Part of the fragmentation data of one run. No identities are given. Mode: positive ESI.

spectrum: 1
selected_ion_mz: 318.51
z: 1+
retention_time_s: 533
moz: [145.25,163.27,173.27,177.27,191.30,195.30,209.32,219.32,223.35,237.35,251.38,252.38,269.41,283.43]
height: [4.5,7.6,8.5,26.9,30.3,12.5,25.4,25.9,5.2,15.8,100.0,7.7,6.4,12.6]

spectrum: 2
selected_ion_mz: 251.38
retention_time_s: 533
moz: [59.11,81.15,95.14,107.16,111.15,135.18,149.24,173.27,177.27,191.30,209.32,219.32,223.35,251.38]
height: [22.1,21.5,22.2,28.1,26.4,30.2,49.3,31.7,100.0,93.9,33.3,88.7,21.4,53.0]

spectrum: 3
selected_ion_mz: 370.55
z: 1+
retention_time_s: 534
moz: [123.20,140.25,158.27,233.35,261.37,275.40,293.43,303.42,307.46,321.45,335.48,335.52,353.51,370.63]
height: [25.7,27.1,89.6,34.4,40.2,35.1,53.0,27.7,27.0,52.7,46.0,41.7,52.6,100.0]

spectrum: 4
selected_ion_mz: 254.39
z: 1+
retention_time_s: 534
moz: [83.14,84.15,91.12,92.13,108.16,125.21,159.27,177.30,198.28,199.28,200.27]
height: [6.2,3.2,10.1,2.3,3.0,2.9,2.1,2.3,63.4,100.0,11.9]

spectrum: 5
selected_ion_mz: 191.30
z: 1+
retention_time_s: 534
moz: [81.15,91.14,93.16,105.17,106.07,107.19,131.22,135.25,145.24,163.27,173.27,191.26,191.30,191.33]
height: [17.8,24.2,22.8,16.6,55.0,25.3,38.8,19.8,37.6,53.2,24.7,18.1,100.0,44.9]

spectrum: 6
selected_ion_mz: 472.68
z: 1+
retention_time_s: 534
moz: [107.16,155.22,171.25,173.27,197.29,211.32,247.33,265.36,365.54,405.56,419.58,423.58,437.61,455.64]
height: [56.3,28.7,74.6,23.7,73.5,52.7,100.0,33.0,23.9,24.3,58.3,37.7,39.6,22.8]

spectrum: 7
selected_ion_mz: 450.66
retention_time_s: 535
moz: [173.54,288.58,355.51,373.54,387.56,401.56,415.59,415.62,419.59,433.62,433.65,450.63,450.66,450.79]
height: [14.2,84.9,16.3,16.7,15.4,22.0,32.3,19.5,13.3,44.4,24.4,15.7,26.0,100.0]

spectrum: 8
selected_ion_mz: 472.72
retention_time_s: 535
moz: [107.16,171.25,197.29,211.32,247.33,248.34,265.36,363.50,365.54,405.56,419.58,423.58,437.61,437.65]
height: [48.6,72.3,72.3,51.0,100.0,26.8,28.6,28.4,31.6,30.9,54.2,42.1,54.0,28.9]

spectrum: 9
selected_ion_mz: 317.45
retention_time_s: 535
moz: [173.27,177.27,191.30,195.29,209.32,211.32,219.32,237.35,251.38,257.37,257.41,299.46,317.45,317.49]
height: [12.2,28.2,28.6,13.5,25.8,12.2,25.2,13.8,100.0,21.7,13.4,16.4,28.2,34.3]

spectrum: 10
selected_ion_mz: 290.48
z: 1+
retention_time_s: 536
moz: [67.12,81.15,111.15,139.21,149.28,159.27,177.30,183.28,195.33,205.33,209.36,223.35,241.38,255.41]
height: [17.1,19.7,21.5,18.5,16.4,57.7,100.0,26.3,36.4,32.5,75.2,44.8,37.1,49.3]

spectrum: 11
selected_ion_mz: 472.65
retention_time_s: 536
moz: [107.16,171.25,197.29,211.32,247.33,345.48,363.50,377.53,391.53,405.56,419.58,423.58,437.61,455.64]
height: [47.7,72.6,64.7,45.6,94.7,37.3,39.7,55.1,44.9,73.6,68.9,100.0,98.9,63.9]

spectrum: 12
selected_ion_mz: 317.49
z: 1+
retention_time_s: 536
moz: [161.26,173.27,177.27,191.30,209.32,211.32,219.32,237.35,251.38,257.37,283.43,299.46,317.45,317.49]
height: [12.0,13.9,22.8,30.4,19.7,13.0,29.4,19.6,100.0,17.6,15.1,12.1,19.6,31.2]

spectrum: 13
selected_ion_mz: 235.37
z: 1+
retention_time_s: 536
moz: [119.20,133.23,147.23,147.26,149.21,151.22,161.26,175.25,175.29,189.31,207.34,217.34,235.33,235.37]
height: [19.5,21.2,14.8,20.3,87.1,21.2,19.7,15.6,40.3,27.4,28.4,45.9,13.7,100.0]

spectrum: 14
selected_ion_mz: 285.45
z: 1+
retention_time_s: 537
moz: [123.20,147.23,147.26,149.21,157.26,175.29,189.31,193.31,199.31,207.34,217.34,235.37,253.39,285.43]
height: [18.6,11.9,13.1,12.1,13.7,16.3,29.9,13.6,12.4,38.5,51.2,100.0,37.9,11.9]

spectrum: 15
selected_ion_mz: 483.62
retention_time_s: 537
moz: [357.49,375.52,389.55,407.57,417.57,417.60,421.60,431.60,435.60,449.63,449.66,467.65,483.62,483.66]
height: [35.6,32.4,51.6,40.8,57.1,34.9,33.7,33.0,100.0,87.0,51.7,87.1,79.4,33.0]

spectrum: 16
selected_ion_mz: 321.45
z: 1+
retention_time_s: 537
moz: [201.29,215.32,217.26,218.27,229.35,243.38,261.37,261.41,289.39,289.43,290.40,303.46,321.45,321.49]
height: [3.1,2.4,100.0,5.8,2.5,3.1,2.7,4.0,46.2,2.4,2.8,5.1,19.8,10.3]

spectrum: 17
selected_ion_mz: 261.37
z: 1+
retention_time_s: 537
moz: [95.14,96.15,137.20,145.24,159.24,173.27,173.54,194.32,201.29,201.33,212.35,243.38,261.37,261.41]
height: [8.0,5.8,6.3,6.6,5.7,6.9,7.5,9.2,11.3,6.3,18.7,6.0,100.0,16.0]

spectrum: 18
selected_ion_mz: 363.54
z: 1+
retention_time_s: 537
moz: [229.35,243.34,243.38,271.40,285.43,303.42,303.46,323.40,331.48,345.51,347.49,347.53,363.50,363.54]
height: [29.2,30.0,31.6,26.2,34.8,25.1,37.4,28.8,30.8,40.2,46.7,42.1,59.7,100.0]

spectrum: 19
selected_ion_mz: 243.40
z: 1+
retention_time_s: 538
moz: [71.12,91.14,95.14,99.14,105.17,107.19,133.23,147.26,151.26,165.29,175.29,193.31,211.34,225.37]
height: [12.7,13.6,96.7,35.1,19.0,25.3,16.7,41.7,15.4,22.2,12.5,75.1,100.0,13.0]

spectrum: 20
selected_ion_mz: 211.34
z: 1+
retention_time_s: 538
moz: [71.12,79.13,81.15,91.14,95.14,97.16,105.17,109.17,133.23,135.21,151.26,179.28,193.31,211.34]
height: [11.5,11.7,16.5,15.9,100.0,20.7,15.9,12.2,19.4,14.4,26.5,17.0,22.5,35.7]

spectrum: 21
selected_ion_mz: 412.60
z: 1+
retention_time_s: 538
moz: [259.39,287.41,301.44,305.44,319.47,337.46,337.50,347.49,351.53,365.48,365.52,379.55,397.54,397.58]
height: [39.8,44.9,38.7,37.6,69.5,34.1,39.0,80.2,36.7,45.2,95.1,100.0,47.3,72.7]

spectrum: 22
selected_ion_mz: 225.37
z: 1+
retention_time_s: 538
moz: [81.15,91.14,93.16,95.14,97.16,105.17,109.17,133.23,135.21,147.26,151.26,175.29,193.31,225.37]
height: [10.8,10.7,9.9,100.0,13.5,12.7,10.8,15.8,11.4,16.3,12.5,10.5,30.1,12.4]

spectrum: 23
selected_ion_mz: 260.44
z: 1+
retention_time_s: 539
moz: [95.14,99.14,107.19,147.26,161.29,165.29,179.32,193.31,207.34,211.34,225.37,243.40,245.38,260.42]
height: [44.2,15.5,12.3,19.4,10.7,13.0,15.3,50.3,15.2,100.0,36.7,11.0,11.2,12.5]

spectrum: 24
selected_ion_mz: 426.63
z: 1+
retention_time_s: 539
moz: [271.40,299.42,313.45,317.45,331.48,345.51,349.51,359.51,363.54,377.53,391.56,409.56,409.59,426.64]
height: [32.1,32.6,32.7,31.1,55.6,28.6,35.5,53.2,36.4,79.0,100.0,33.2,83.2,28.7]

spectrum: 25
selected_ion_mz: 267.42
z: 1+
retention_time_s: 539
moz: [93.16,95.14,97.16,123.20,133.23,135.25,151.26,189.31,193.31,207.34,217.34,235.37,249.40,267.42]
height: [23.1,24.0,33.0,19.7,19.1,20.6,18.7,28.3,26.9,99.3,54.8,100.0,18.5,97.6]

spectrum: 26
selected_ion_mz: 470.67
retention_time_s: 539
moz: [361.49,375.52,375.55,393.54,393.58,403.54,403.57,417.60,421.57,421.60,435.60,435.63,453.62,453.66]
height: [47.6,57.3,49.9,53.8,40.7,47.9,72.7,49.7,93.8,71.7,62.0,100.0,66.3,74.1]

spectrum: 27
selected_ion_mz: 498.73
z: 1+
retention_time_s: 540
moz: [243.40,371.52,385.55,389.55,403.57,413.57,431.60,449.63,450.63,463.66,463.69,464.66,481.68,481.72]
height: [43.4,42.7,42.7,43.4,56.2,40.6,74.8,95.8,39.3,100.0,74.1,39.3,81.5,38.6]

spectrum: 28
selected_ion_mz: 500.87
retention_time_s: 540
moz: [117.21,175.31,233.41,373.53,391.53,433.62,447.65,451.61,451.64,465.64,465.67,483.70,483.83,484.84]
height: [100.0,57.9,29.1,12.5,12.3,22.3,15.2,16.8,20.6,15.7,32.9,16.2,46.7,18.7]

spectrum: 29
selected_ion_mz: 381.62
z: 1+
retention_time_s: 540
moz: [287.41,289.43,303.46,305.44,319.47,331.48,333.46,347.49,347.53,365.52,365.56,381.53,381.57,381.62]
height: [22.0,18.6,23.5,29.3,23.2,19.6,21.2,28.1,32.8,39.0,30.3,27.1,31.2,100.0]

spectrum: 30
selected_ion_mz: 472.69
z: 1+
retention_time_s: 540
moz: [165.25,345.48,359.50,363.50,377.53,391.53,395.56,405.56,405.59,423.58,423.62,437.61,437.65,455.64]
height: [37.4,48.1,30.6,34.6,60.8,41.9,34.4,74.1,37.0,100.0,37.5,77.3,46.2,53.3]

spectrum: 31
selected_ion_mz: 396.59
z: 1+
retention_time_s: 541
moz: [229.37,259.39,273.42,287.41,301.44,305.44,319.47,329.47,333.50,347.49,361.52,365.52,379.55,396.68]
height: [100.0,16.1,15.8,23.4,27.0,16.4,32.4,21.3,22.0,35.6,40.8,15.1,56.4,29.8]

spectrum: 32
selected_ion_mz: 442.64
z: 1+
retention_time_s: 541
moz: [287.41,315.44,329.46,333.46,347.49,361.49,365.52,375.52,375.55,379.55,393.54,407.57,407.61,425.60]
height: [38.7,43.2,37.0,51.5,61.4,38.9,58.9,64.2,33.9,31.5,100.0,85.5,48.3,82.2]

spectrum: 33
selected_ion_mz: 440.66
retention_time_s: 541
moz: [327.48,331.48,345.48,345.51,359.54,363.50,373.53,377.53,391.53,391.56,405.56,405.59,423.58,423.62]
height: [36.1,33.7,32.9,53.5,38.1,41.7,63.4,33.7,51.4,84.9,49.5,100.0,58.9,87.7]

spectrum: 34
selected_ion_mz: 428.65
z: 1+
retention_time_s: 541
moz: [275.40,293.43,303.42,321.45,335.48,339.48,349.47,353.51,363.50,363.54,367.54,381.53,395.56,413.59]
height: [31.6,31.2,41.4,49.2,48.6,31.0,42.0,44.1,66.9,31.4,32.3,100.0,72.6,36.2]

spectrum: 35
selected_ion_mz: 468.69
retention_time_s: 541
moz: [341.48,355.51,359.51,373.53,377.53,391.56,401.56,405.59,419.59,433.62,433.65,451.64,451.68,468.69]
height: [43.6,39.4,41.8,69.6,36.5,54.8,72.4,37.5,97.8,88.9,62.3,100.0,37.8,47.0]

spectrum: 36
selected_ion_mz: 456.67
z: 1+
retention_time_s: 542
moz: [289.39,331.45,331.48,349.47,363.50,381.53,391.53,391.56,409.56,409.59,423.58,423.62,441.61,441.65]
height: [37.5,42.9,43.8,42.5,52.1,44.1,59.9,52.6,100.0,58.1,74.8,64.2,46.4,41.8]

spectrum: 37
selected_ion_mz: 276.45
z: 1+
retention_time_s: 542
moz: [107.19,111.15,115.19,121.22,131.22,143.21,149.24,161.24,167.27,177.27,181.30,195.29,227.35,259.41]
height: [8.7,79.2,3.8,18.0,13.1,4.3,76.8,3.5,4.6,16.9,15.2,100.0,74.7,5.8]

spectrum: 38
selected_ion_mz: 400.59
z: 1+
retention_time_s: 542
moz: [167.24,231.33,235.33,245.36,273.38,291.41,305.44,319.43,323.47,333.46,351.49,365.52,365.56,383.55]
height: [30.4,34.6,35.7,39.5,45.8,49.5,55.4,31.2,56.1,48.3,100.0,63.0,29.1,68.5]

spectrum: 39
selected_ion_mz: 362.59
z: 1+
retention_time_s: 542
moz: [88.13,91.14,129.20,157.24,173.25,174.26,175.25,192.29,210.32,229.37,285.43,303.46,345.51,362.59]
height: [17.5,22.0,21.3,16.8,19.9,50.5,28.1,69.3,60.2,16.2,16.6,15.6,23.6,100.0]

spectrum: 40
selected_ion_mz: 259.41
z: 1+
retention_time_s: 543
moz: [67.12,79.13,93.16,107.19,111.15,121.22,131.22,149.24,167.27,177.27,181.30,195.29,227.35,259.39]
height: [7.7,5.5,7.7,16.8,100.0,30.7,21.0,97.9,4.0,15.7,14.0,72.4,12.4,4.9]

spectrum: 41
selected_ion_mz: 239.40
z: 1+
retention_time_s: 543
moz: [57.09,81.15,93.16,95.18,121.22,123.20,133.23,135.21,135.25,163.27,175.32,179.28,211.38,239.40]
height: [38.2,32.4,24.0,23.3,26.8,26.1,32.4,28.1,24.1,35.8,30.1,25.8,58.9,100.0]

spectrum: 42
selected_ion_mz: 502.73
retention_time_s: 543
moz: [375.52,407.58,421.57,421.60,435.60,435.63,449.63,453.59,453.63,454.63,467.66,467.69,485.69,502.75]
height: [54.8,50.3,48.7,43.3,100.0,66.9,38.9,36.5,86.5,59.9,86.6,62.6,45.7,36.3]

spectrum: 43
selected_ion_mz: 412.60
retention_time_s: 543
moz: [73.14,145.23,257.37,303.42,317.45,335.48,345.48,349.51,363.50,377.53,377.57,395.56,395.60,412.69]
height: [64.6,100.0,19.2,24.0,35.6,30.7,24.0,21.0,51.4,40.8,27.0,47.1,22.4,25.4]

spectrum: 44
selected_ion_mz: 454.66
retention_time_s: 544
moz: [317.45,345.48,359.51,377.53,387.53,387.56,391.56,405.56,405.59,419.59,419.62,437.61,437.65,454.75]
height: [25.4,28.3,33.6,33.2,40.8,31.8,26.1,59.5,29.9,56.9,51.1,69.5,35.6,100.0]

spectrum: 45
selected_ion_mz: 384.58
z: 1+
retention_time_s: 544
moz: [229.35,275.40,289.43,293.43,303.42,307.46,317.45,321.49,335.44,335.48,349.51,367.50,367.54,384.58]
height: [36.7,52.1,65.3,42.5,38.6,65.9,76.8,55.3,50.6,85.9,82.1,53.8,100.0,37.7]

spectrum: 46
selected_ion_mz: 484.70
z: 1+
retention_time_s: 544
moz: [173.54,357.49,375.52,389.55,407.57,417.57,417.60,431.63,435.60,435.63,449.63,449.66,467.65,467.69]
height: [39.2,42.4,35.3,61.2,46.6,65.9,59.0,36.6,100.0,69.6,74.4,96.0,80.4,47.4]

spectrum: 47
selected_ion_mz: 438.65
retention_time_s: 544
moz: [283.41,311.44,329.46,343.49,361.52,371.52,375.55,389.55,403.57,403.61,407.57,421.60,421.64,438.65]
height: [30.3,32.3,41.8,60.7,49.8,49.8,40.9,76.7,80.5,32.3,28.1,100.0,29.4,49.7]

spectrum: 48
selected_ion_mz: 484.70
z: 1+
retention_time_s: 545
moz: [299.42,359.50,373.53,377.53,391.56,401.56,405.56,419.59,419.62,433.62,437.58,437.61,451.64,451.68]
height: [36.9,40.3,41.6,40.6,58.5,35.9,40.0,77.5,34.6,38.4,42.7,100.0,85.6,35.3]

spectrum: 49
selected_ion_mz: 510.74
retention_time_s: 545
moz: [173.54,401.56,415.59,433.62,443.61,443.65,457.64,457.68,461.64,461.67,475.67,475.70,493.70,493.73]
height: [52.3,39.6,44.2,41.1,78.1,42.9,35.9,49.6,63.5,48.7,100.0,82.6,88.9,52.8]

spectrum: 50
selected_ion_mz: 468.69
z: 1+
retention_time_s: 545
moz: [343.49,361.49,361.52,375.52,375.55,389.51,403.54,403.57,421.57,421.60,435.60,435.63,453.62,453.66]
height: [46.4,43.5,40.3,48.0,54.4,40.3,44.0,71.4,78.8,94.2,53.6,100.0,55.1,69.6]

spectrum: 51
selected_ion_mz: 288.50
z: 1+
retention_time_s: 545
moz: [95.18,107.19,109.21,111.19,119.20,133.23,149.28,189.35,207.38,217.37,225.41,235.40,253.43,271.46]
height: [35.4,22.7,80.9,20.4,21.6,18.2,100.0,79.0,30.1,33.9,25.7,36.8,71.4,29.2]

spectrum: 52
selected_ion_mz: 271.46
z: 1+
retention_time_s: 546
moz: [69.14,83.17,95.18,107.19,109.21,115.19,119.20,121.22,149.28,187.30,189.35,217.37,235.40,253.43]
height: [22.4,14.8,20.3,20.2,72.9,17.0,19.2,12.8,100.0,17.8,35.7,22.3,17.2,21.5]

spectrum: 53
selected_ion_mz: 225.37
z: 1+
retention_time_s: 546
moz: [57.09,69.14,81.15,91.14,93.16,95.14,95.18,105.17,109.17,119.20,137.23,147.26,165.29,193.31]
height: [52.0,19.5,21.3,22.0,23.0,31.4,33.9,23.9,100.0,34.0,44.4,27.5,32.6,60.0]

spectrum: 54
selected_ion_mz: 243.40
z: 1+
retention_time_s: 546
moz: [57.09,81.15,93.16,95.18,119.20,123.20,147.26,161.29,165.29,171.29,179.32,189.31,193.31,243.40]
height: [22.0,26.9,22.7,37.0,24.4,18.8,30.5,71.1,34.0,20.9,42.5,29.3,26.7,100.0]

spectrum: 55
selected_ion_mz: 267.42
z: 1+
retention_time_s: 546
moz: [93.16,95.18,97.16,123.20,139.21,151.22,151.26,189.31,193.31,207.34,217.34,235.37,249.40,267.42]
height: [13.5,11.6,27.1,14.4,10.8,13.9,18.4,20.5,25.6,100.0,38.9,85.3,7.9,79.0]

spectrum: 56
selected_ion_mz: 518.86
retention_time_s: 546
moz: [405.56,451.61,451.64,469.64,482.80,483.67,483.71,500.83,501.71,501.75,501.84,518.72,518.76,518.86]
height: [2.4,3.6,3.0,4.1,2.5,4.6,2.9,25.1,5.9,4.7,10.6,6.4,5.2,100.0]

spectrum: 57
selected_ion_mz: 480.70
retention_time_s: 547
moz: [89.13,93.16,127.16,145.19,385.55,403.58,413.57,431.60,445.63,445.66,462.74,463.66,463.69,480.77]
height: [54.0,43.4,100.0,47.3,41.8,44.4,44.0,69.2,67.2,68.1,39.1,74.9,47.6,80.9]

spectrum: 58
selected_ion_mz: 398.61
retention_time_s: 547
moz: [261.37,285.43,289.39,303.42,303.46,321.45,321.49,331.48,349.47,349.51,363.50,363.54,381.53,381.57]
height: [46.0,47.2,49.6,57.0,68.5,70.0,62.0,60.4,100.0,66.6,47.9,96.4,86.9,95.7]

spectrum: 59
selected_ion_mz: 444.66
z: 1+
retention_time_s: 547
moz: [317.45,331.48,335.44,335.48,345.48,349.51,363.50,367.50,367.54,377.53,395.53,395.56,409.59,427.62]
height: [51.5,34.2,34.6,40.3,36.5,62.5,44.5,37.0,34.1,89.8,61.4,100.0,77.8,53.8]

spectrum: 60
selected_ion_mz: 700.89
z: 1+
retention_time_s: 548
moz: [85.11,103.14,113.14,114.14,131.16,163.22,201.29,243.29,261.32,293.38,359.42,391.48,701.04,701.11]
height: [12.0,36.6,100.0,6.3,5.2,8.7,4.7,35.2,8.3,5.3,6.0,11.3,4.7,8.8]

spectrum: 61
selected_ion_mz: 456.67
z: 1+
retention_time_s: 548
moz: [303.42,331.45,331.48,349.47,363.50,363.54,377.50,381.53,391.53,391.56,409.56,409.59,423.59,423.62]
height: [43.1,40.2,41.5,46.2,44.6,53.1,38.7,51.5,40.0,79.9,100.0,74.2,42.7,71.4]

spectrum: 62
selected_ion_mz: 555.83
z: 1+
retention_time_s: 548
moz: [126.15,277.53,278.42,320.51,402.67,403.67,430.69,431.69,489.66,489.70,507.69,521.72,521.76,555.83]
height: [79.1,16.6,15.5,10.9,100.0,35.2,16.6,11.0,12.0,11.1,13.2,17.6,11.7,23.5]

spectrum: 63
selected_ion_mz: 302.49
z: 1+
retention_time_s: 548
moz: [83.17,95.14,113.17,123.17,139.21,147.26,171.29,189.31,207.34,217.34,235.37,253.39,271.42,285.45]
height: [7.5,5.7,11.0,17.6,16.5,12.3,13.1,25.6,67.6,28.6,49.4,100.0,24.0,15.9]

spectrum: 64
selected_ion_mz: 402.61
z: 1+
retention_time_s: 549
moz: [113.17,195.29,255.38,275.40,293.39,293.43,307.46,325.45,335.48,353.47,353.51,367.54,402.56,402.59]
height: [57.9,42.3,64.9,63.5,41.9,42.7,51.9,51.2,80.8,75.5,100.0,75.4,50.0,66.5]

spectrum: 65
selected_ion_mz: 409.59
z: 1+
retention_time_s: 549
moz: [271.40,315.47,317.45,331.48,343.49,359.50,361.49,361.52,375.55,377.53,393.54,393.58,409.55,409.59]
height: [52.6,56.1,52.5,51.8,50.1,51.6,56.7,60.4,79.9,51.1,61.9,100.0,62.7,86.5]

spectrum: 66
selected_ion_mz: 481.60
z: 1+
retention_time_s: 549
moz: [89.13,93.16,119.20,127.16,145.19,159.27,173.54,433.58,433.62,447.64,465.67,481.60,481.65,481.68]
height: [19.1,19.1,13.4,70.6,42.3,13.8,22.7,13.7,12.8,20.7,17.5,100.0,18.6,20.3]

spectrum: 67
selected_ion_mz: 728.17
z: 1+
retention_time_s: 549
moz: [173.54,379.72,628.03,656.06,674.09,675.10,692.12,693.12,693.92,710.15,711.15,722.72,728.02,728.18]
height: [5.3,0.5,0.6,0.9,1.5,0.8,5.5,2.5,0.6,17.1,11.6,0.6,0.7,100.0]

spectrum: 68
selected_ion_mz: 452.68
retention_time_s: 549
moz: [138.26,343.49,357.52,375.52,375.55,385.55,389.58,403.54,403.57,417.60,435.60,435.63,452.57,452.68]
height: [62.4,33.1,54.7,30.7,37.0,51.6,39.2,37.8,75.2,97.8,36.4,100.0,82.9,42.3]

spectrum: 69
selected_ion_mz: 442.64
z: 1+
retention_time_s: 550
moz: [287.41,315.44,333.46,347.49,361.49,365.52,375.52,375.55,379.55,393.54,393.58,407.57,407.61,425.60]
height: [32.4,44.4,38.3,60.0,32.4,53.9,55.4,40.3,41.8,100.0,33.8,75.5,52.0,85.0]

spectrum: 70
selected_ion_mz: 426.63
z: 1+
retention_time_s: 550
moz: [301.44,315.47,319.43,319.47,333.50,351.49,361.52,375.55,379.51,379.55,393.54,393.58,411.57,411.61]
height: [44.9,40.4,35.4,33.6,50.3,47.2,62.8,35.4,67.7,78.2,45.2,100.0,54.4,62.8]

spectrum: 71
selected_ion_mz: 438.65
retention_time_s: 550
moz: [301.44,315.47,325.47,329.46,343.49,361.52,371.52,375.55,389.55,403.58,403.61,421.60,421.64,438.65]
height: [25.5,27.4,31.3,39.3,58.3,43.7,44.2,35.7,70.7,86.0,33.2,100.0,28.6,42.1]

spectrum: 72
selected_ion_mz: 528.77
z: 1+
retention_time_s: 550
moz: [127.16,131.20,173.54,229.37,419.58,433.62,461.64,461.68,479.67,480.67,493.70,493.73,511.73,512.73]
height: [21.6,31.4,37.5,100.0,21.6,36.3,41.9,26.0,54.1,24.7,38.1,24.1,32.9,21.7]

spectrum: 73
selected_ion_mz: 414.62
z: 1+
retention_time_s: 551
moz: [247.34,289.39,289.43,307.42,321.45,321.49,335.44,339.48,349.47,349.51,367.50,367.54,381.53,381.57]
height: [46.8,52.3,47.3,61.3,77.9,45.5,43.5,75.4,45.8,95.2,100.0,73.2,72.4,70.0]

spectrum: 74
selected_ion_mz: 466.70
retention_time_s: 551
moz: [371.52,371.55,389.55,389.58,399.54,399.58,413.61,417.57,417.60,431.60,431.63,449.63,449.66,466.83]
height: [4.2,5.2,5.5,4.9,4.3,6.0,4.8,6.5,6.6,4.8,12.2,8.0,11.9,100.0]

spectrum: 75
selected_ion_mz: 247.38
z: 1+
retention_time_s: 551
moz: [81.15,131.22,137.23,159.24,159.27,180.29,187.26,187.30,201.33,205.29,229.35,247.34,247.38,247.41]
height: [20.9,22.3,25.5,28.3,30.8,20.4,25.6,55.5,30.1,20.6,25.9,20.7,100.0,27.9]

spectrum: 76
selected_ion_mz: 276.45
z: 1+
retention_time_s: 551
moz: [111.15,119.20,139.21,159.24,173.27,177.27,201.25,205.29,219.27,219.32,219.36,233.38,247.38,261.41]
height: [15.6,15.6,16.7,15.2,15.0,17.0,22.3,25.6,86.1,24.6,16.3,18.1,100.0,19.9]

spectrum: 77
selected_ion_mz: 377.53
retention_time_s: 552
moz: [159.22,239.34,239.38,285.43,299.46,303.46,315.47,327.48,343.49,345.51,359.54,361.52,377.53,377.57]
height: [33.1,27.3,27.1,33.2,45.3,30.0,32.9,38.7,30.3,88.6,45.4,52.1,100.0,93.7]

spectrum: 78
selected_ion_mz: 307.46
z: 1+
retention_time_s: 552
moz: [159.27,173.27,187.30,205.33,215.28,215.32,229.35,247.38,275.36,275.40,289.43,289.47,307.46,307.49]
height: [34.8,38.8,46.9,28.6,33.0,38.9,57.1,54.0,35.7,56.0,36.7,40.8,100.0,53.5]

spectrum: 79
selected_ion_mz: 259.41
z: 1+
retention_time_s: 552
moz: [81.15,107.19,121.22,125.22,131.22,133.23,139.25,149.24,153.24,167.27,181.30,195.30,213.32,227.35]
height: [14.6,32.4,35.2,30.6,58.4,12.6,25.8,51.3,57.3,44.7,19.7,100.0,75.4,20.7]

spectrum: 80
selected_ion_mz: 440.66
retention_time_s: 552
moz: [313.45,327.48,331.48,345.51,363.50,363.54,373.53,377.57,387.56,391.53,391.56,405.59,423.58,423.62]
height: [32.3,35.7,40.3,57.1,36.2,34.2,51.0,32.3,32.1,49.7,81.4,100.0,45.8,79.2]

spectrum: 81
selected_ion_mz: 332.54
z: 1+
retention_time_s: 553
moz: [137.23,149.21,151.26,187.30,205.33,215.32,223.35,233.35,237.38,247.38,251.38,265.41,279.44,332.65]
height: [11.3,14.6,13.9,27.2,54.4,27.7,10.5,100.0,11.0,22.4,51.1,46.1,17.6,13.9]

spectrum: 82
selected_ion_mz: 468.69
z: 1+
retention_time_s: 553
moz: [279.40,343.49,375.55,389.54,393.54,393.58,403.54,403.57,421.57,421.60,435.60,435.63,453.62,453.66]
height: [37.2,36.5,43.0,35.3,34.7,35.3,36.1,71.4,73.4,74.8,35.1,100.0,50.6,68.0]

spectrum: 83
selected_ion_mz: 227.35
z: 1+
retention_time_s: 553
moz: [81.15,91.14,93.16,107.19,121.22,125.22,131.22,139.25,149.24,153.24,167.27,177.27,195.29,213.32]
height: [24.5,27.2,22.0,44.0,51.5,64.5,62.3,34.4,52.4,79.7,74.1,23.2,100.0,29.8]

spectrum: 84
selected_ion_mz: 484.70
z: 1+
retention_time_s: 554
moz: [375.52,389.55,407.57,417.57,417.60,431.63,435.60,435.63,449.63,449.66,466.74,467.65,467.69,484.77]
height: [50.3,60.6,53.9,59.1,73.6,43.8,100.0,62.9,82.5,88.0,84.0,75.7,50.3,62.0]

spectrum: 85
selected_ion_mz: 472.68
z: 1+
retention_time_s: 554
moz: [173.55,181.27,287.41,305.44,347.49,375.52,379.55,393.54,407.57,425.57,425.60,433.61,439.63,457.67]
height: [45.3,29.1,41.2,33.3,50.0,44.0,46.2,35.3,100.0,40.6,77.3,33.3,65.7,38.1]

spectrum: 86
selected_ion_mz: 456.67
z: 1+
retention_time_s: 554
moz: [303.42,331.48,349.47,363.50,377.50,377.53,391.53,391.56,405.59,409.56,409.59,423.59,423.62,441.65]
height: [41.1,39.9,60.3,42.9,42.3,43.8,48.2,83.4,40.0,95.7,100.0,51.6,77.3,44.4]

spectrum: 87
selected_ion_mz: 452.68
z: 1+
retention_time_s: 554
moz: [327.45,345.44,359.50,359.54,377.53,387.53,387.56,391.56,405.56,405.59,419.59,419.62,437.61,437.65]
height: [36.9,37.9,56.0,35.0,59.4,43.5,49.6,42.3,85.7,51.3,73.7,75.7,100.0,60.2]

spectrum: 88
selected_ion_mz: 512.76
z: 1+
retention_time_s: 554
moz: [173.55,403.57,417.57,417.60,445.63,459.66,463.62,463.66,477.65,477.69,477.72,478.69,495.68,495.71]
height: [47.4,45.2,48.8,41.1,73.1,47.3,73.7,75.6,46.3,100.0,49.6,46.8,47.4,69.7]

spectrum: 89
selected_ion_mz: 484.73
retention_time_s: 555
moz: [357.49,375.52,389.55,403.54,407.57,417.57,417.60,435.60,435.63,449.63,449.66,466.74,467.65,467.69]
height: [42.1,41.9,71.0,40.6,39.5,54.2,53.6,100.0,50.8,73.5,72.6,41.8,59.6,41.6]

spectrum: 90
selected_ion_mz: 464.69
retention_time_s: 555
moz: [355.51,369.54,373.53,387.56,401.59,415.59,429.62,429.65,433.62,447.61,447.65,447.68,464.66,464.69]
height: [25.0,33.0,24.1,35.5,31.2,56.0,69.3,29.2,27.6,23.5,100.0,35.3,37.8,66.3]

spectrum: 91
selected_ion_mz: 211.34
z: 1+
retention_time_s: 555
moz: [55.07,57.13,81.15,91.14,95.14,105.17,109.17,119.20,133.23,137.23,151.26,161.26,179.28,211.34]
height: [5.1,6.2,11.2,6.0,7.8,5.8,4.8,6.2,14.1,100.0,32.6,7.1,20.6,5.8]

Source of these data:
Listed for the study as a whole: Synechococcus, environmental samples
MS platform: Orbitrap ID-X
Sample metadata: method: Orbitrap ID-X, positive mode, MS2; extract: PPL solid-phase extraction
Data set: DOM Interlab-LCMS 2021 - lab13
